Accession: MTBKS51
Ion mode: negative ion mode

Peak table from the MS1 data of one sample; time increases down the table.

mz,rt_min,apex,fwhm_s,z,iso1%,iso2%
193.056,4.25,1.0e1,3,-,-,-
135.047,4.27,2.4e1,4,-,-,-
971.168,4.27,2.1e1,3,-,-,-
121.028,4.27,1.0e1,4,-,-,-
667.203,4.28,3.9e1,3,-,-,-
725.183,4.28,1.6e1,6,-,-,-
597.168,4.28,1.4e1,3,-,-,-
1249.315,4.29,5.5e1,4,-,-,-
969.203,4.29,4.8e1,4,-,-,-
662.196,4.30,3.4e1,6,-,-,-
113.024,4.30,3.0e1,4,-,-,-
277.134,4.30,2.9e1,4,-,-,-
418.044,4.30,1.9e1,4,-,-,-
159.031,4.30,1.0e1,4,-,-,-
115.919,4.30,9.1e0,8,-,-,-
431.205,4.30,1.4e1,5,-,-,-
514.155,4.31,2.3e1,5,-,-,-
102.945,4.31,1.7e1,4,-,-,-
477.090,4.33,1.6e1,5,-,-,-
267.091,4.33,1.6e1,4,-,-,-
676.080,4.34,2.1e1,4,-,-,-
115.923,4.35,8.1e0,5,-,-,-
740.197,4.36,3.6e1,3,-,-,-
944.358,4.36,2.6e1,4,-,-,-
431.199,4.36,1.3e1,5,-,-,-
146.941,4.36,1.3e1,4,-,-,-
823.184,4.37,1.6e1,2,-,-,-
761.249,4.37,1.3e1,4,-,-,-
943.334,4.38,3.5e1,4,-,-,-
102.950,4.38,2.5e1,5,-,-,-
725.212,4.38,1.6e1,7,-,-,-
813.338,4.38,1.4e1,5,-,-,-
965.299,4.38,6.1e0,5,-,-,-
494.087,4.39,1.5e1,4,-,-,-
389.115,4.39,8.1e0,3,-,-,-
549.177,4.40,1.0e1,4,-,-,-
145.935,4.40,8.1e0,7,-,-,-
161.047,4.40,6.1e0,3,-,-,-
530.118,4.41,2.1e1,4,-,-,-
134.989,4.41,1.0e1,9,-,-,-
